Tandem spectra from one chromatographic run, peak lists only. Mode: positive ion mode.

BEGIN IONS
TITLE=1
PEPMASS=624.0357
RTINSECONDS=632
393.971 38
455.988 35
475.995 48
477.991 66
540.007 119
558.017 50
622.032 999
END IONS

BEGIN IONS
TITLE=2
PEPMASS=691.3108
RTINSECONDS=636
179.106 83
184.070 66
202.916 69
256.962 76
263.237 86
266.167 68
294.829 61
299.251 75
349.122 71
368.111 63
393.191 86
408.877 73
432.961 100
470.251 88
501.066 91
580.198 88
631.854 71
650.509 117
668.026 76
679.307 76
689.099 86
691.309 999
END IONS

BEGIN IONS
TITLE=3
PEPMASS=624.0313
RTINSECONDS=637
393.970 43
475.992 32
477.990 55
540.006 144
558.016 53
622.030 999
END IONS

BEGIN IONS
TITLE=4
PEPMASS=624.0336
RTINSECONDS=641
393.970 43
475.995 36
477.989 81
540.006 138
558.017 41
622.030 999
END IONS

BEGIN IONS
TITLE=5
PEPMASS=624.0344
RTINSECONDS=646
455.988 33
475.993 37
477.988 61
540.005 120
558.016 61
622.030 999
END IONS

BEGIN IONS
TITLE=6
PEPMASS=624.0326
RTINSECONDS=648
413.975 35
455.987 32
475.995 40
477.989 57
540.007 156
558.016 51
622.030 999
END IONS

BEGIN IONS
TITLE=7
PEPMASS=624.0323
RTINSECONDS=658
475.991 43
477.988 57
540.005 128
558.016 41
622.029 999
624.035 42
END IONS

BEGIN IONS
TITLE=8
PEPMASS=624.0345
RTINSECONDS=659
331.955 32
393.970 41
413.976 38
475.996 39
477.990 59
540.006 146
558.017 57
622.031 999
END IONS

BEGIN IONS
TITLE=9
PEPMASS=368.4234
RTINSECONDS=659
101.950 123
117.960 125
124.087 364
145.098 87
147.117 96
162.106 83
180.951 116
197.007 112
198.062 89
201.169 105
215.983 78
225.919 156
240.848 89
247.200 121
247.939 89
250.986 89
266.103 87
284.295 94
301.221 94
310.156 114
341.207 96
368.425 999
END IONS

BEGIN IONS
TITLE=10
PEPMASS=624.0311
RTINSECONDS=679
393.969 33
477.988 55
540.004 156
558.014 49
622.028 999
END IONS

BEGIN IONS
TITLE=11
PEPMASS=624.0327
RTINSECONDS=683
393.970 44
415.972 32
455.987 32
477.988 58
540.006 167
558.017 54
622.029 999
END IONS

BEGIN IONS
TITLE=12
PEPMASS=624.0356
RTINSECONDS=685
393.968 41
455.987 42
475.993 33
477.987 62
540.005 143
558.014 56
622.029 999
END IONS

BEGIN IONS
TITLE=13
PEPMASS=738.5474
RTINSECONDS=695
111.119 146
127.076 97
132.983 112
184.073 498
184.986 120
282.282 102
423.768 143
455.090 136
461.374 112
466.772 136
519.772 136
540.010 102
559.506 99
566.651 104
576.547 99
630.031 110
637.109 115
672.428 133
683.514 120
729.394 136
735.545 110
738.545 999
END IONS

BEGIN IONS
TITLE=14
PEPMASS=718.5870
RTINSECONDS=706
125.001 48
184.073 999
185.078 82
202.889 48
224.891 56
272.256 48
282.289 48
300.999 48
345.914 53
379.219 50
503.436 66
518.502 67
538.516 216
538.781 51
539.523 189
540.010 60
540.717 67
556.531 60
556.558 112
557.605 86
582.805 52
653.988 61
END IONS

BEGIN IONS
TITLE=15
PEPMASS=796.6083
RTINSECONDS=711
95.085 64
125.000 119
146.982 164
184.074 999
207.999 51
247.230 79
264.274 66
301.199 85
306.866 79
346.813 70
396.739 50
472.784 63
510.389 63
592.556 55
614.516 65
614.550 61
693.851 54
737.509 94
738.513 61
753.085 68
794.577 55
796.611 130
END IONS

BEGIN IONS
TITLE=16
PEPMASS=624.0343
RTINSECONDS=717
393.970 51
415.972 31
475.993 37
477.989 77
540.006 166
558.018 61
622.030 999
624.034 44
END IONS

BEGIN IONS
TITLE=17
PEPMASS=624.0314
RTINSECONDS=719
393.967 47
475.993 54
477.987 50
540.006 140
558.015 49
622.029 999
END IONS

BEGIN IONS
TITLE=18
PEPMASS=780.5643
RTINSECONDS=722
95.051 67
104.111 73
117.069 69
123.118 74
146.986 107
184.073 999
185.076 88
204.089 67
243.854 67
280.993 64
341.310 62
361.230 59
361.273 250
389.316 85
420.346 82
448.247 68
595.476 70
596.465 61
599.479 82
761.522 63
778.527 119
778.563 75
END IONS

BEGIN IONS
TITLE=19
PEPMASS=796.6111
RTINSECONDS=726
125.000 77
146.988 72
176.117 77
184.073 999
185.072 63
191.997 70
207.220 62
207.991 100
261.171 97
302.814 65
315.248 65
354.280 65
368.287 70
400.749 69
501.361 62
507.117 70
524.272 65
524.427 70
524.764 70
591.534 82
723.476 84
738.556 66
END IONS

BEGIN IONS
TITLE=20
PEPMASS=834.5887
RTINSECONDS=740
98.985 55
125.002 67
149.129 61
184.073 999
185.073 142
208.003 88
282.103 62
289.215 53
354.130 69
442.243 63
559.336 50
577.532 71
579.383 65
596.331 61
647.591 69
654.614 52
690.655 52
747.490 135
748.497 104
749.501 58
774.584 61
832.582 54
END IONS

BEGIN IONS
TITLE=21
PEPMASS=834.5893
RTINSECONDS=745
101.072 68
125.003 66
143.106 86
146.981 108
182.995 68
184.074 999
185.077 217
207.995 71
213.054 66
238.077 68
343.778 66
354.136 80
424.204 66
648.626 75
650.525 71
652.600 71
699.286 71
747.486 93
748.508 115
832.598 176
832.667 71
834.597 102
END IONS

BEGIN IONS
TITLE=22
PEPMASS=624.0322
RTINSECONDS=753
393.970 39
455.988 35
475.994 42
477.990 66
540.005 140
558.016 51
622.030 999
END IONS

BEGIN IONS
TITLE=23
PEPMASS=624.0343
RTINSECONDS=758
393.970 36
455.987 31
475.992 35
477.989 57
540.004 114
558.015 53
622.029 999
END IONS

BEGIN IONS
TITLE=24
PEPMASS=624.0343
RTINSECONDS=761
393.969 30
475.992 36
477.988 77
540.005 154
558.017 47
622.030 999
END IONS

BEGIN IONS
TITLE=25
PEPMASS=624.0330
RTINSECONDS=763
393.970 41
475.995 36
477.992 39
540.005 125
558.016 64
622.030 999
END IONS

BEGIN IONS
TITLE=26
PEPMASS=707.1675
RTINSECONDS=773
155.016 101
171.069 98
185.075 86
225.055 94
239.094 93
266.992 98
282.049 96
284.818 96
284.996 108
297.090 117
342.026 100
355.068 175
357.063 256
358.054 96
360.033 112
360.386 91
371.100 93
373.103 100
430.095 113
431.082 100
622.028 112
707.167 999
END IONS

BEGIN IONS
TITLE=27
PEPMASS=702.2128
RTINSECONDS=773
149.046 238
223.061 508
225.053 261
266.996 202
281.048 414
282.052 250
285.008 733
299.061 692
300.060 207
341.013 276
343.002 158
355.069 999
356.066 582
357.068 263
359.028 565
360.029 161
371.098 537
372.099 197
375.091 171
416.040 164
429.077 273
488.891 171
END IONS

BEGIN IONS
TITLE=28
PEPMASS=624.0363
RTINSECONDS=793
393.971 32
475.993 33
477.990 61
540.004 154
558.015 48
622.030 999
END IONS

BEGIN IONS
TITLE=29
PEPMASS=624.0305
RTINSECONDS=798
393.969 43
455.985 42
475.994 44
477.992 51
540.004 124
558.016 53
622.030 999
624.034 37
END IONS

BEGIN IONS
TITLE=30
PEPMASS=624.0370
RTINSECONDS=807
393.968 32
413.979 38
455.990 38
475.999 36
477.993 41
540.009 142
558.022 61
622.033 999
END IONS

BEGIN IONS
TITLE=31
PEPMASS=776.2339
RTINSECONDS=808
167.054 196
223.063 282
225.046 284
228.034 170
266.997 239
281.051 406
282.065 194
285.011 232
297.081 225
299.064 437
300.067 313
301.061 351
341.020 265
342.011 182
355.071 999
356.070 315
357.074 325
359.032 280
371.103 569
372.101 201
429.091 449
446.123 227
END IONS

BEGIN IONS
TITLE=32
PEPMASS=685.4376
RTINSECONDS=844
119.951 38
190.901 30
216.918 48
218.972 28
226.951 28
230.889 28
284.814 61
362.861 37
366.978 31
371.233 32
383.009 34
384.147 37
403.007 30
413.259 50
552.330 31
599.405 34
640.393 37
665.535 29
678.551 28
682.502 38
683.386 28
685.440 999
END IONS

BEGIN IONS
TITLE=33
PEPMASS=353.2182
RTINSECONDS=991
124.087 147
148.087 613
149.087 67
230.139 999
231.141 161
END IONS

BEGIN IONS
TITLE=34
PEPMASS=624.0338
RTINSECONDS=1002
393.969 51
475.994 37
477.989 57
540.006 135
558.016 64
622.030 999
END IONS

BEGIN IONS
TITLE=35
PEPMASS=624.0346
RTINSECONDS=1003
393.970 43
477.988 49
540.006 152
558.016 47
622.030 999
END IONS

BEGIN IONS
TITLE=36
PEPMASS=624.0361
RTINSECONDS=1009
393.969 39
475.994 33
477.989 63
540.007 146
558.019 42
622.031 999
END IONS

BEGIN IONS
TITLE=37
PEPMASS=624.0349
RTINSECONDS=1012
393.971 40
455.989 40
475.994 35
477.991 54
540.007 144
558.019 47
622.032 999
624.034 32
END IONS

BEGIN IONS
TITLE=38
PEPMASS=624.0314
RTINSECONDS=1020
393.967 37
455.985 33
475.990 31
477.987 55
540.003 140
558.014 59
622.028 999
END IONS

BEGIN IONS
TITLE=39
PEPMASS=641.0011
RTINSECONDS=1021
187.041 372
214.925 713
232.927 356
295.917 449
311.000 612
348.980 503
375.938 395
376.899 333
391.228 643
402.112 341
408.752 805
417.176 426
438.802 387
465.910 364
472.718 349
475.444 380
481.220 550
518.000 496
520.306 387
536.818 349
569.732 364
602.018 999
END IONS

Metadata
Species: Homo sapiens
MS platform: maXis
Material: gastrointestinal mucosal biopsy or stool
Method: organic extract, maXis
Study: Human dataset
